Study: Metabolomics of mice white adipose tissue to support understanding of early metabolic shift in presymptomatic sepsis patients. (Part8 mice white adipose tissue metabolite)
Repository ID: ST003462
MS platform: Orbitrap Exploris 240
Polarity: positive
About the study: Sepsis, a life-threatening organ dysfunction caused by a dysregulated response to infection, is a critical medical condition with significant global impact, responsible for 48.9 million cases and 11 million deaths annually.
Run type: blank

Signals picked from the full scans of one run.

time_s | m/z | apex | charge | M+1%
506 | 296.222 | 2.0e5 | - | -
506 | 216.196 | 1.8e5 | - | -
506 | 281.117 | 1.2e5 | - | -
506 | 135.080 | 8.3e4 | - | -
506 | 256.191 | 3.5e5 | - | -
506 | 353.266 | 3.0e5 | - | -
506 | 165.091 | 2.4e5 | - | -
506 | 104.071 | 1.4e5 | - | -
506 | 227.128 | 1.2e5 | - | -
506 | 121.065 | 1.2e5 | - | -
506 | 89.085 | 7.7e4 | - | -
506 | 125.032 | 7.5e4 | - | -
507 | 368.301 | 4.3e5 | - | -
507 | 458.342 | 3.2e5 | - | -
507 | 265.180 | 2.9e5 | - | -
507 | 211.206 | 1.1e5 | - | -
507 | 399.235 | 9.4e4 | - | -
508 | 198.185 | 2.1e5 | - | -
508 | 203.081 | 7.9e4 | - | -
508 | 144.066 | 7.8e4 | - | -
508 | 273.185 | 7.1e4 | - | -
508 | 255.158 | 7.0e4 | - | -
508 | 289.194 | 2.3e5 | - | -
508 | 234.162 | 1.4e5 | - | -
508 | 235.133 | 1.1e5 | - | -
508 | 246.863 | 8.8e4 | - | -
508 | 127.112 | 8.6e4 | - | -
508 | 150.027 | 7.1e4 | - | -
508 | 230.183 | 6.2e4 | - | -
509 | 165.055 | 4.0e5 | - | -
509 | 253.143 | 3.8e5 | - | -
509 | 197.081 | 2.6e5 | - | -
509 | 307.248 | 2.3e5 | - | -
509 | 347.162 | 1.5e5 | - | -
509 | 251.186 | 1.4e5 | - | -
509 | 190.077 | 1.1e5 | - | -
509 | 158.096 | 1.0e5 | - | -
509 | 163.148 | 8.6e4 | - | -
509 | 282.279 | 7.9e4 | - | -
509 | 199.133 | 7.2e4 | - | -
510 | 240.232 | 3.7e5 | - | -
510 | 111.080 | 7.8e4 | - | -
510 | 654.332 | 7.3e4 | - | -
510 | 186.185 | 3.1e5 | - | -
510 | 293.174 | 1.6e5 | - | -
510 | 207.159 | 8.1e4 | - | -
510 | 149.961 | 8.0e4 | - | -
511 | 315.135 | 3.1e5 | - | -
511 | 316.321 | 1.0e5 | - | -
511 | 366.865 | 1.0e5 | - | -
511 | 99.080 | 8.9e4 | - | -
511 | 133.101 | 7.2e4 | - | -
511 | 472.781 | 6.9e4 | - | -
512 | 294.206 | 4.2e5 | - | -
512 | 230.211 | 4.1e5 | - | -
512 | 320.243 | 3.9e5 | - | -
512 | 485.811 | 1.7e5 | - | -
512 | 367.245 | 1.6e5 | - | -
512 | 327.253 | 1.4e5 | - | -
512 | 313.237 | 1.2e5 | - | -
512 | 103.075 | 1.2e5 | - | -
512 | 175.112 | 1.1e5 | - | -
512 | 244.191 | 8.2e4 | - | -
512 | 313.330 | 7.1e4 | - | -
512 | 103.050 | 5.8e4 | - | -
512 | 391.284 | 2.7e5 | - | -
512 | 215.164 | 1.2e5 | - | -
512 | 295.226 | 1.1e5 | - | -
512 | 335.219 | 1.0e5 | - | -
512 | 364.834 | 9.1e4 | - | -
512 | 565.567 | 7.7e4 | - | -
512 | 246.862 | 7.5e4 | - | -
512 | 88.022 | 6.8e4 | - | -
513 | 594.396 | 2.0e5 | - | -
513 | 281.173 | 1.1e5 | - | -
514 | 253.215 | 1.9e5 | - | -
514 | 382.296 | 1.7e5 | - | -
514 | 488.158 | 1.4e5 | - | -
514 | 219.196 | 1.0e5 | - | -
514 | 175.090 | 7.9e4 | - | -
514 | 172.170 | 6.4e4 | - | -
514 | 339.216 | 1.3e5 | - | -
514 | 704.010 | 1.1e5 | - | -
514 | 581.356 | 1.1e5 | - | -
514 | 603.369 | 9.4e4 | - | -
514 | 273.184 | 7.3e4 | - | -
515 | 559.342 | 1.4e5 | 2 | 67
515 | 186.149 | 1.4e5 | - | -
515 | 113.096 | 7.8e4 | - | -
515 | 543.340 | 7.5e4 | - | -
516 | 293.210 | 7.8e4 | - | -
516 | 265.179 | 7.5e4 | - | -
516 | 288.253 | 7.4e4 | - | -
516 | 251.047 | 1.7e5 | - | -
516 | 290.926 | 8.2e4 | - | -
516 | 386.135 | 7.5e4 | - | -
516 | 98.079 | 7.0e4 | - | -
517 | 213.185 | 1.4e5 | - | -
517 | 127.956 | 1.3e5 | - | -
517 | 285.298 | 8.9e4 | - | -
517 | 579.361 | 6.9e4 | - | -
517 | 230.183 | 6.7e4 | - | -
518 | 87.084 | 2.1e5 | - | -
518 | 703.508 | 1.5e5 | - | -
518 | 279.195 | 1.2e5 | - | -
518 | 248.900 | 1.0e5 | - | -
518 | 298.207 | 9.5e4 | - | -
518 | 564.359 | 8.1e4 | - | -
518 | 392.287 | 7.6e4 | - | -
518 | 241.216 | 1.6e5 | - | -
518 | 225.185 | 1.6e5 | - | -
518 | 125.096 | 9.4e4 | - | -
518 | 84.044 | 8.6e4 | - | -
519 | 247.167 | 1.8e5 | - | -
519 | 332.331 | 1.1e5 | - | -
519 | 468.389 | 7.5e4 | - | -
519 | 103.050 | 6.9e4 | - | -
519 | 517.778 | 6.5e4 | - | -
520 | 255.123 | 1.7e5 | - | -
520 | 426.318 | 1.4e5 | - | -
520 | 337.246 | 1.4e5 | - | -
520 | 233.190 | 1.0e5 | - | -
520 | 565.354 | 8.1e4 | - | -
520 | 114.055 | 7.3e4 | - | -
520 | 154.123 | 5.5e4 | - | -
520 | 101.060 | 3.2e5 | - | -
520 | 316.321 | 2.0e5 | - | -
520 | 323.222 | 1.3e5 | - | -
520 | 236.072 | 1.2e5 | - | -
520 | 133.050 | 1.0e5 | - | -
520 | 255.158 | 7.5e4 | - | -
520 | 654.332 | 7.3e4 | - | -
520 | 467.301 | 7.0e4 | - | -
520 | 70.073 | 6.8e4 | - | -
520 | 73.067 | 5.9e4 | - | -
521 | 146.081 | 1.0e5 | - | -
521 | 600.697 | 7.7e4 | - | -
521 | 199.126 | 7.7e4 | - | -
521 | 387.214 | 7.6e4 | - | -
521 | 193.143 | 7.2e4 | - | -
521 | 215.126 | 7.0e4 | - | -
521 | 143.070 | 6.1e4 | - | -
522 | 279.232 | 4.5e5 | - | -
522 | 315.253 | 3.7e5 | - | -
522 | 278.888 | 1.4e5 | - | -
522 | 225.132 | 9.2e4 | - | -
522 | 415.211 | 8.1e4 | - | -
522 | 294.920 | 7.7e4 | - | -
522 | 89.964 | 6.2e4 | - | -
522 | 181.159 | 2.0e5 | - | -
522 | 267.925 | 1.7e5 | - | -
522 | 685.436 | 1.4e5 | - | -
522 | 163.148 | 1.1e5 | - | -
522 | 287.269 | 7.3e4 | - | -
522 | 337.272 | 6.8e4 | - | -
523 | 682.490 | 1.1e5 | - | -
523 | 488.659 | 8.7e4 | - | -
523 | 280.162 | 8.5e4 | - | -
523 | 699.266 | 8.5e4 | - | -
523 | 296.899 | 7.9e4 | - | -
523 | 187.133 | 7.6e4 | - | -
524 | 219.174 | 2.9e5 | - | -
524 | 221.190 | 1.7e5 | - | -
524 | 263.889 | 1.2e5 | - | -
524 | 186.185 | 2.3e5 | - | -
524 | 288.253 | 1.6e5 | - | -
524 | 253.143 | 1.0e5 | - | -
524 | 213.160 | 7.3e4 | - | -
526 | 279.204 | 3.5e5 | - | -
526 | 163.075 | 3.3e5 | - | -
526 | 256.263 | 1.8e5 | - | -
526 | 332.292 | 1.8e5 | - | -
526 | 553.408 | 1.4e5 | - | -
526 | 188.128 | 1.0e5 | - | -
526 | 119.086 | 9.2e4 | - | -
526 | 98.984 | 2.9e5 | - | -
526 | 177.127 | 2.9e5 | - | -
526 | 336.931 | 2.1e5 | - | -
526 | 193.122 | 1.9e5 | - | -
526 | 255.232 | 1.8e5 | - | -
526 | 159.117 | 1.4e5 | - | -
526 | 271.227 | 1.3e5 | - | -
527 | 664.457 | 2.1e5 | - | -
528 | 269.211 | 2.0e5 | - | -
528 | 474.354 | 4.4e5 | - | -
528 | 431.318 | 4.3e5 | - | -
528 | 684.387 | 3.2e5 | - | -
528 | 411.330 | 2.8e5 | - | -
528 | 130.963 | 2.8e5 | - | -
528 | 131.961 | 1.9e5 | - | -
528 | 520.333 | 1.8e5 | - | -
528 | 635.151 | 1.7e5 | - | -
529 | 646.436 | 4.1e5 | - | -
529 | 499.264 | 3.4e5 | - | -
529 | 210.668 | 3.3e5 | - | -
529 | 341.277 | 3.1e5 | - | -
529 | 91.736 | 2.9e5 | - | -
529 | 91.961 | 2.5e5 | - | -
529 | 179.064 | 2.2e5 | - | -
529 | 322.952 | 1.6e5 | - | -
